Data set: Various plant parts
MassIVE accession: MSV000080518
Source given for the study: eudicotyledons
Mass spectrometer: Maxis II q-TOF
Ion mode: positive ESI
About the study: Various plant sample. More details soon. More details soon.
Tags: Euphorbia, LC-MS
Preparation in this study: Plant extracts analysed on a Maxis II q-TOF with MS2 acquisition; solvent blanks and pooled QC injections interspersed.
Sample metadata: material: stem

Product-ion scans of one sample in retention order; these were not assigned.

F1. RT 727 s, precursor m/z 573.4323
high: 203.1776 239.0571 241.0716 296.1724 297.1324 297.1759 315.1416. mid: 109.0973 147.1149 149.0607 163.1499 169.0496 183.0746 191.1815 219.2204 221.0494 237.1275 255.1409 269.1869 279.1655 295.1176 295.1753 298.1423 313.1332 313.1855 409.3809 426.2569 427.2628.

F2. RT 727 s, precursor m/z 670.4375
high: 207.1750 293.1532 311.1636. mid: 161.0962 189.0920 207.1020 247.1498 265.1585 275.1397 283.1698 294.1567 312.1684 329.1739 535.3425 635.3924 636.3958. low: 81.0684 83.0482 145.1023 201.0912 208.1774 223.1127 227.1059 251.1420 266.1628 330.1770 393.2054 517.3294.

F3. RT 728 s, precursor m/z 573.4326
high: 239.0550 241.0735 295.1677 296.1722 297.1313 297.1813 313.1789 315.1471 409.3817. mid: 149.0629 149.1362 169.0471 189.1618 191.1766 195.0683 197.0829 203.1862 215.1080 217.1967 221.0440 242.0771 257.0662 268.1769 269.1958 279.1689 313.1228 425.2542 427.2616.

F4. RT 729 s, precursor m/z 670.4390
high: 207.1747 293.1534 311.1638. mid: 161.0966 189.0916 207.1021 208.1772 227.1073 265.1591 275.1416 283.1695 294.1570 312.1670 329.1745 535.3401 635.3922 636.3951. low: 81.0699 83.0484 123.0806 195.1173 223.1134 237.1646 247.1493 251.1420 266.1641 330.1765 411.2113.

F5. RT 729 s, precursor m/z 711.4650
high: 711.4594. mid: 334.1671 352.1776 408.2370 464.3072. low: 122.0862 199.0753 199.1034 207.1834 209.1079 237.1626 263.1406 283.1713 332.1442 350.1556 352.2136 354.1666 355.1742 388.2167 390.2378 450.2408 462.2826 524.3238 529.7776 537.3701 633.4478 634.4594 636.4293.

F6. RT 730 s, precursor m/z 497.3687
high: 297.1862. mid: 269.1908 279.1748 298.1888. low: 215.1077 223.1122 227.1440 237.1284 241.1232 251.1802 255.1380 255.1745 270.1938 280.1775 299.1920.

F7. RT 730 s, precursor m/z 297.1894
high: 201.1278 209.1314 237.1277 269.1898 279.1734. mid: 121.1007 157.1031 159.0805 171.1173 173.0975 173.1327 183.1182 185.0969 185.1340 195.1149 199.1127 209.0975 211.1136 213.1290 215.1066 223.1123 224.1195 227.1429 241.1215 251.1783 255.1401 261.1634 270.1936.

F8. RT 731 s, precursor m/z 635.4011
high: 207.1752 293.1539 311.1629. mid: 83.0496 201.0921 208.1784 227.1075 265.1559 294.1603 535.3403. low: 81.0683 95.0843 97.0650 109.0669 109.1012 133.1004 171.0803 175.0779 195.1173 197.0964 197.1342 237.1672 247.1492 266.1585 275.1311 283.1700 312.1641 355.1596.

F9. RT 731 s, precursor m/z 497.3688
high: 269.1904 297.1860. mid: 279.1748 298.1885. low: 215.1078 223.1129 227.1441 237.1277 241.1223 251.1798 255.1380 255.1742 270.1932 280.1778 299.1913.

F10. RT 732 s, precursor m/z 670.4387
high: 207.1752 293.1536 311.1646. mid: 161.0966 189.0911 207.1028 208.1789 227.1071 247.1480 265.1590 275.1406 283.1693 294.1566 312.1672 329.1747 535.3386 635.3922 636.3967. low: 83.0495 201.0915 223.1127 237.1640 251.1430 266.1625 330.1782 393.2051 411.2166 517.3288.

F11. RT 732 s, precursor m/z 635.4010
high: 207.1748 293.1537 311.1637. mid: 175.0773 227.1076 265.1587 275.1363 294.1572. low: 81.0699 83.0490 95.0507 97.0644 109.0669 109.1019 133.1004 189.0898 195.1187 196.1235 197.1329 201.0920 208.1791 223.1132 247.1486 266.1603 283.1679 312.1663 517.3279 535.3424.

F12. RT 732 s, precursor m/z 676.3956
high: 575.3325 576.3351 676.3878. mid: 351.1570 557.3234 577.3404. low: 88.0751 333.1434 352.1581 558.3268.

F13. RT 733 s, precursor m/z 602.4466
high: 88.0754 295.1688 297.1852. mid: 267.1718 269.1894 277.1582 296.1717 298.1864 313.1759 355.1944. low: 89.0790 159.0795 161.0969 175.0807 187.1116 189.1252 197.1304 199.1102 211.1118 213.1267 225.1266 227.1378 237.1301 253.1251 253.1557 270.1942 279.1767 337.1779.

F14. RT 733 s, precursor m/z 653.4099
high: 207.1747 293.1519 311.1637. mid: 105.0745 123.0815 135.0785 149.1291 161.0978 175.0759 189.0899 191.1810 207.1035 208.1777 223.1115 227.1051 237.1640 249.1623 265.1589 275.1388 283.1715 294.1515 312.1671 329.1664 409.3822 535.3411 635.3883 636.4006 636.4088.

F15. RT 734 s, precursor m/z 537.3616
high: 337.1752 537.3548. mid: 311.1658 338.1817. low: 163.1484 223.1676 225.1415 262.1058 297.1850 339.1938 392.2441 448.3029 535.3422.

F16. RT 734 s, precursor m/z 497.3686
high: 269.1904 297.1851. mid: 279.1743 298.1874. low: 215.1056 227.1443 237.1295 241.1238 251.1794 255.1364 255.1732 270.1942 280.1780 299.1913.

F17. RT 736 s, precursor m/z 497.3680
high: 297.1847. mid: 269.1896 279.1735 298.1884. low: 109.1002 149.1340 161.0732 161.1306 177.1624 211.1161 215.1045 223.1104 227.1474 237.1260 241.1281 255.1376 270.1928 280.1794 299.1909 461.3524 463.3490.

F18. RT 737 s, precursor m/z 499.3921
high: 269.1885 297.1850 298.1880 465.3690. mid: 241.1182 255.1395 270.1927 279.1751 463.3536 466.3687. low: 81.0749 107.0861 121.1028 123.1183 149.1343 163.0733 163.1510 209.1329 215.1060 224.1151 227.1447 237.1295 251.1819 252.2041 280.1790 299.1987 462.3613 497.3811.

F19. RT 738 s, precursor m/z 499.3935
high: 269.1908 297.1850 465.3675. mid: 270.1937 279.1742 280.1835 298.1876. low: 81.0725 133.1004 135.1168 149.1338 161.1342 163.0706 177.1634 215.1072 237.1256 241.1184 251.1792 255.1406 255.1730 299.1905 426.3755 462.3457 463.3570 466.3725 497.3629 497.3848 497.3950.

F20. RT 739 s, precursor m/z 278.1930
high: 233.1323 278.1905. mid: 149.0232. low: 73.9265 84.0795 91.0527 93.0779 105.0702 117.0704 129.0715 151.0395 155.0882 172.1331 178.0780 179.0864 191.0876 193.1026 195.0820 198.8568 205.1083 207.1115 211.7842 215.0512 218.1101 219.1105 234.1373 261.2157 274.8149.

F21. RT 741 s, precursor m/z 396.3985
high: 338.3409. mid: 142.1239 303.3039 321.3174 339.3519 353.2861 379.2439. low: 71.0862 86.0573 95.0871 100.0746 102.0310 106.9646 109.1038 121.1065 141.1725 143.1230 149.1351 160.1185 191.1870 196.1833 211.0876 217.1934 236.2711 252.2472 254.2500 265.2897 377.3134.

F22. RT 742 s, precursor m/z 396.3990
high: 338.3425. mid: 321.3159 339.3428. low: 83.0870 89.0489 95.0861 97.1012 123.1187 142.1255 195.1211 195.1806 198.1862 212.2038 249.1664 303.3053 338.3963.

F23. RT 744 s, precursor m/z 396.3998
high: 338.3410. mid: 321.3149 339.3435. low: 97.1004 100.0758 114.0932 142.1228 198.1860 303.3061 339.3839.

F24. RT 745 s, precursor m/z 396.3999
high: 338.3410. mid: 321.3138 339.3417. low: 114.0915 279.1755 303.3062.

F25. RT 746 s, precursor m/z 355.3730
high: 338.3416. mid: 303.3048 321.3149 339.3448. low: 83.0854 95.0855 97.1012 100.0754 109.1003 111.1167 114.0912 121.1009 123.1172 125.1329 128.1073 135.1165 142.1240 149.1319 156.1379 163.1490 170.1534 198.1859 212.2010 226.2167 268.2643 304.3074 322.3184 340.3469.

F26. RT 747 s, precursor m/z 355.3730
high: 338.3424. mid: 303.3051 321.3151 339.3455. low: 83.0853 95.0851 97.1010 100.0755 109.1010 111.0811 111.1171 114.0915 121.1013 125.1324 128.1073 135.1171 142.1230 149.1330 156.1390 163.1494 170.1546 184.1699 198.1856 212.2010 226.2180 240.2335 322.3185 340.3474.

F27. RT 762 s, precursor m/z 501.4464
high: 425.3731. mid: 88.0776 191.1817 203.1804 217.1935 407.3723 426.3913 443.3865. low: 81.0699 86.0651 95.0839 95.1015 189.1617 225.1241 229.1943 247.1998 247.3111 254.1191 315.2720 423.3134 425.2347 425.3003 426.7323 445.3722 463.3573 480.8650 486.4084 499.3858.

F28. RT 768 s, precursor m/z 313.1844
high: 249.1657 295.1688. mid: 105.0720 121.0673 123.0779 147.0811 149.0588 155.0860 157.1017 161.0971 167.0840 171.0778 175.0804 181.1016 183.1187 189.1269 191.1125 197.0945 199.1131 207.1142 223.1118 225.1245 235.1118 238.1314 245.1153 253.1203 267.1727 277.1560.

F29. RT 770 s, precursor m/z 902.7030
high: 409.3683 704.6161 722.6283 723.6327. mid: 410.3692 705.6193 724.6305 740.6387 741.6451 742.6583 884.6829 885.6843. low: 261.2216 278.2479 411.3714 426.3951 494.3392 686.6075 706.6324 743.6637 848.6620 849.6631 866.6751 867.6768 886.6810.

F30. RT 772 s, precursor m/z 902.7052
high: 409.3672 704.6171 722.6282 723.6337 884.6806. mid: 410.3709 705.6177 740.6379 741.6411 885.6840. low: 261.2218 278.2463 279.2315 411.3752 476.3222 608.5229 686.6052 687.6037 704.7285 706.6280 724.6348 742.6452 848.6595 849.6671 866.6726 867.6771 886.6886 902.6930.

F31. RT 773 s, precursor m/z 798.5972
high: 149.0247 167.0350 391.2849. mid: 113.1327 150.0274 261.1496 279.1600 392.2873. low: 71.0853 114.1356 168.0376 262.1520 280.1625 393.2886.

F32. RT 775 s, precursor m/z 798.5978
high: 149.0248 167.0351 391.2856. mid: 113.1329 261.1490 279.1600 392.2875. low: 71.0858 150.0276 168.0381 280.1632 393.2898.

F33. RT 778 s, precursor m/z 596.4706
high: 295.1693. mid: 209.1881 238.1113 239.1822 267.1766 277.1598 313.1754. low: 81.0716 141.1680 145.1018 159.1232 175.1501 185.1318 191.1011 207.1219 211.1166 225.0922 225.1232 239.1419 245.7189 249.1656 256.1156 279.1687 296.1710 297.1775 368.2543 425.3800 517.2570.

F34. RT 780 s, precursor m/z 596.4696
high: 295.1679. mid: 121.0635 207.1830 209.1905 225.1320 238.1052 249.1583 267.1761 277.1531 279.1761 425.3853. low: 97.0998 133.0837 163.0949 166.1300 175.0740 192.0990 195.1955 197.1305 201.1177 202.1507 211.1163 272.2596 283.1779 295.0030 296.1894 313.2030 391.2794.

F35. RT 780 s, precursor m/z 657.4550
high: 279.1706 293.1544 311.1622. mid: 83.0491 109.1010 161.0962 177.0949 181.1024 189.0927 195.1705 203.1034 215.1082 237.1638 247.1458 251.1174 255.1721 265.1576 267.1329 275.1412 280.1901 283.1708 295.1680 379.2251 411.2140 525.3669 580.4205 597.4592 598.4618.

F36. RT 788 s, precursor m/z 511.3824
high: 269.1913 297.1850. mid: 255.1369 270.1939 279.1759 298.1879. low: 209.1356 215.1062 223.1114 227.1446 237.1265 241.1238 251.1795 255.1744 280.1785 299.1892.

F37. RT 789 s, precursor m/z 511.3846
high: 269.1902 297.1855. mid: 279.1742 298.1884. low: 147.0806 215.1057 223.1138 227.1448 237.1279 241.1218 251.1808 255.1380 255.1740 270.1950 280.1774 299.1898.

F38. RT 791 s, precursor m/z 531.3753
high: 531.3681. mid: 88.0743 295.1692 297.1812. low: 130.8912 147.1182 153.1313 167.2129 175.9245 191.1393 209.1305 241.1898 253.1259 256.1412 267.1765 269.1870 270.1710 273.1115 279.1768 298.1897 313.1801 327.2160 337.1778 355.1889 409.3947 438.7569 451.8358 473.3115.

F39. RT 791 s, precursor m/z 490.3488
high: 473.3166. mid: 417.2528 474.3186. low: 295.1692 418.2595 475.3222 475.3954.

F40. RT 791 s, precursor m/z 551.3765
high: 291.1698 337.1764 551.3685. mid: 263.1724 338.1800. low: 234.1156 245.1671 252.1239 283.1812 292.1771 309.1759 310.1772 355.1890 403.2947 535.4524.

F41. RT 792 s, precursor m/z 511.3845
high: 269.1895 297.1847. mid: 279.1738 298.1878. low: 209.1315 215.1062 223.1130 227.1430 237.1277 241.1217 251.1787 255.1377 255.1727 270.1924 280.1769 299.1892.

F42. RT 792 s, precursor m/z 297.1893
high: 269.1881 279.1716. mid: 147.0809 157.1023 173.1317 185.0944 185.1301 195.1149 199.1115 201.1257 209.0980 209.1325 210.0993 211.1100 213.1264 215.1048 223.1126 224.1165 227.1429 237.1323 241.1225 241.1948 251.1753 255.1371 255.1721 264.1532 270.1953 280.1777.

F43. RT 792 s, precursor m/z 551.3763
high: 291.1688 337.1762. mid: 263.1755 309.1785 338.1813. low: 234.1136 252.1225 263.2017 264.1748 292.1718 339.1870 403.2964.

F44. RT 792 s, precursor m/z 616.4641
high: 88.0752 269.1890 297.1846. mid: 279.1727 295.1700 298.1869 313.1788. low: 89.0820 177.0921 195.1180 201.1292 215.1054 215.1376 223.1109 227.1454 237.1323 241.1193 251.1771 255.1341 267.1719 269.2355 270.1916 277.1582 280.1749 296.1726 299.1909 337.1756 355.1909.

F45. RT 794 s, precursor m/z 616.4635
high: 88.0753 269.1880 295.1699 297.1844. mid: 255.1367 279.1722 298.1911. low: 89.0784 145.1024 173.1328 189.0927 201.1310 215.1043 223.1129 227.1385 237.1274 239.1495 241.1320 251.1777 253.1403 255.1728 267.1797 270.1922 280.1745 296.1672 299.1850 313.1754 337.1715.

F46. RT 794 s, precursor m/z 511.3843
high: 269.1898 297.1847. mid: 270.1931 279.1740 298.1883. low: 215.1085 223.1127 227.1422 237.1288 241.1224 251.1780 255.1387 255.1743 280.1759 299.1904.

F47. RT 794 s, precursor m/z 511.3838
high: 269.1900 297.1848. mid: 270.1935 279.1750 298.1876. low: 215.1072 227.1415 237.1267 241.1246 251.1784 255.1380 255.1749 280.1789 299.1910.

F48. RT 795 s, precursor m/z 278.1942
high: 233.1325 278.1906. mid: 91.0539 105.0702 149.0231. low: 84.0800 103.8582 109.1341 116.0713 117.0708 117.0994 118.0738 155.0868 180.0300 191.0901 194.1058 196.9159 205.1040 218.1091 219.1126 223.0531 233.1630 234.1313 239.0564 261.1257.

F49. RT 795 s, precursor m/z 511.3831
high: 269.1908 297.1850. mid: 270.1937 279.1755 298.1874. low: 147.0851 213.1310 215.1049 227.1428 237.1281 241.1208 251.1786 255.1391 255.1744 280.1789 299.1906.

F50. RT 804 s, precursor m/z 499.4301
high: 88.0801 437.2834 497.3784. mid: 81.0808 90.9801 97.1000 101.0573 106.9666 121.1064 149.1350 161.0959 185.0443 213.9012 217.1932 227.1063 273.0480 289.0188 301.1404 305.9997 311.2130 319.2993 355.2497 363.3280 384.2252 387.2353 424.3708 427.3655 479.4022.

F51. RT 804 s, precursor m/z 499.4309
high: 437.2816 497.3753 499.4291. mid: 88.0760 90.9763 137.1414 161.1413 171.1356 191.1978 197.0835 205.1998 209.2316 219.0486 219.2134 238.8446 257.1133 354.7815 363.3318 403.8589 410.3203 413.2570 416.7196 439.3098 439.3469 440.3833 464.7694 475.1072 497.1682.
